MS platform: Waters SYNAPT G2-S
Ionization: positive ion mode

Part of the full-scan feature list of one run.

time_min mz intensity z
1.75 269.302 1.6e2 -
1.77 761.223 2.3e2 -
1.77 281.051 2.0e2 -
1.79 399.250 2.8e2 -
1.79 209.152 2.0e2 -
1.80 355.287 1.5e2 -
1.82 686.210 3.5e2 -
1.82 309.009 1.8e2 -
1.82 551.623 1.6e2 -
1.85 693.179 4.0e2 -
1.85 715.157 2.5e2 -
1.87 194.154 3.9e2 -
1.87 258.997 2.1e2 -
1.87 163.968 1.9e2 -
1.87 526.428 1.7e2 -
1.89 280.095 2.7e2 -
1.92 612.178 3.3e2 -
1.92 611.181 3.0e2 -
1.92 382.996 2.5e2 -
1.92 715.160 1.4e2 -
1.93 799.237 3.3e2 -
1.93 198.975 3.1e2 -
1.93 139.122 2.2e2 -
1.93 762.216 1.6e2 -
1.93 160.045 1.4e2 -
1.95 799.259 1.7e2 -
1.95 194.156 1.6e2 -
1.97 230.140 4.6e2 -
1.97 116.986 2.1e2 -
1.97 681.492 1.9e2 -
1.99 217.104 3.5e2 -
1.99 180.977 2.5e2 -
1.99 516.537 1.9e2 -
1.99 242.989 1.8e2 -
2.00 801.249 3.0e2 -
2.00 327.380 1.6e2 -
2.02 189.112 2.0e2 -
2.02 836.235 1.8e2 -
2.02 324.985 1.7e2 -
2.02 224.024 1.5e2 -
2.04 170.129 4.5e2 -
2.04 284.044 3.7e2 -
2.04 286.042 2.2e2 -
2.04 163.969 1.7e2 -
2.04 125.070 1.6e2 -
2.05 761.214 4.2e2 -
2.05 637.462 2.1e2 2
2.05 779.149 1.7e2 -
2.05 141.051 1.7e2 -
2.07 359.239 4.0e2 -
2.07 158.013 2.9e2 -
2.07 688.196 2.4e2 -
2.07 242.284 1.5e2 -
2.09 753.223 1.6e2 -
2.11 801.239 2.7e2 -
2.11 694.183 2.2e2 -
2.11 836.243 2.1e2 -
2.11 116.986 1.9e2 -
2.11 834.220 1.6e2 -
2.11 375.220 1.5e2 -
2.11 399.252 1.5e2 -
2.12 213.112 3.4e2 -
2.12 423.194 1.6e2 -
2.12 368.423 1.5e2 -
2.14 165.051 3.2e2 -
2.14 800.232 2.6e2 -
2.14 102.008 1.4e2 -
2.14 166.097 1.4e2 -
2.16 686.190 3.5e2 1
2.16 659.471 2.3e2 -
2.16 273.166 2.0e2 -
2.16 209.155 1.8e2 -
2.16 800.256 1.7e2 -
2.16 123.041 1.7e2 -
2.16 465.000 1.6e2 -
2.16 195.185 1.6e2 -
2.16 286.045 1.5e2 -
2.16 183.999 1.4e2 -
2.19 551.631 3.3e2 -
2.19 239.146 1.5e2 -
2.19 139.123 1.5e2 -
2.19 233.080 1.5e2 -
2.19 310.201 1.5e2 -
2.19 161.041 1.4e2 -
2.19 156.064 1.4e2 -
2.20 832.227 4.5e2 -
2.20 126.054 3.0e2 -
2.20 159.009 2.8e2 -
2.20 835.221 1.9e2 -
2.22 711.206 4.2e2 -
2.22 165.113 3.3e2 -
2.22 214.953 1.6e2 -
2.22 401.218 1.4e2 -
2.24 802.241 2.1e2 -
2.24 613.181 1.9e2 -
2.25 230.247 2.5e2 -
2.25 199.179 2.4e2 -
2.25 144.101 1.7e2 -
2.29 761.207 2.5e2 -
2.29 398.974 2.3e2 -
2.29 209.170 2.1e2 -
2.31 710.214 3.7e2 1
2.31 181.169 2.3e2 -
2.31 836.228 2.0e2 -
2.31 257.968 1.9e2 -
2.31 281.048 1.5e2 -
2.32 375.214 4.3e2 -
2.32 174.090 1.9e2 -
2.32 125.070 1.5e2 -
2.34 760.227 3.0e2 -
2.36 230.137 2.4e2 -
2.36 536.156 1.5e2 -
2.36 681.493 1.4e2 2
2.37 693.173 3.8e2 -
2.37 799.256 2.2e2 -
2.37 367.019 2.1e2 -
2.37 762.221 1.8e2 -
2.39 550.626 4.9e2 -
2.39 306.305 3.8e2 -
2.39 149.023 3.1e2 -
2.39 286.047 2.5e2 -
2.39 227.013 1.8e2 -
2.39 182.184 1.7e2 -
2.39 268.033 1.5e2 -
2.41 199.181 3.2e2 -
2.41 241.269 3.0e2 -
2.41 324.988 1.6e2 -
2.41 240.231 1.5e2 -
2.43 346.309 3.4e2 -
2.43 323.991 2.4e2 -
2.43 593.437 1.7e2 -
2.43 399.246 1.4e2 -
2.45 354.287 3.8e2 -
2.45 420.967 1.9e2 -
2.45 123.040 1.8e2 -
2.45 389.015 1.8e2 -
2.45 224.024 1.6e2 -
2.45 209.172 1.4e2 -
2.47 344.982 2.0e2 -
2.47 383.999 1.6e2 -
2.49 693.177 3.7e2 -
2.49 615.454 2.1e2 -
2.51 687.199 4.6e2 -
2.51 384.994 1.9e2 -
2.51 278.951 1.7e2 -
2.51 368.423 1.5e2 -
2.52 611.183 3.2e2 -
2.52 271.166 2.1e2 -
2.52 355.069 1.8e2 -
2.54 262.983 3.7e2 -
2.54 570.594 2.6e2 -
2.54 327.079 1.8e2 -
2.56 241.270 2.9e2 -
2.56 285.046 2.6e2 -
2.56 694.173 2.3e2 -
2.56 187.127 2.0e2 -
2.56 614.477 1.9e2 -
2.56 800.256 1.9e2 -
2.56 422.469 1.8e2 -
2.56 269.303 1.7e2 -
2.56 100.024 1.5e2 -
2.59 217.104 4.0e2 -
2.59 752.241 3.0e2 -
2.59 103.005 1.7e2 -
2.61 247.166 2.8e2 -
2.61 542.563 1.5e2 -
2.63 158.012 3.5e2 -
2.63 516.539 2.3e2 -
2.63 116.986 1.8e2 -
2.64 834.224 2.7e2 -
2.64 801.235 2.0e2 -
2.66 710.194 4.0e2 -
2.66 835.237 3.5e2 1
2.66 570.453 1.7e2 -
2.68 187.125 3.2e2 -
2.68 346.344 1.4e2 -
2.68 399.245 1.4e2 -
2.69 258.277 3.0e2 -
2.69 715.156 2.4e2 -
2.69 399.250 1.8e2 -
2.69 536.161 1.8e2 -
2.72 694.186 2.6e2 -
2.72 242.987 2.3e2 -
2.72 273.168 1.6e2 -
2.74 242.285 2.2e2 -
2.74 209.174 1.7e2 -
2.74 150.112 1.5e2 -
2.76 138.054 2.0e2 -
2.76 207.123 1.6e2 -
2.77 610.186 3.9e2 -
2.77 326.374 2.7e2 -
2.77 146.165 1.9e2 -
2.77 257.966 1.8e2 -
2.77 170.081 1.6e2 -
2.77 281.090 1.6e2 -
2.77 339.370 1.4e2 -
2.79 760.209 4.6e2 -
2.79 389.013 2.1e2 -
2.79 711.195 1.8e2 -
2.79 203.062 1.8e2 -
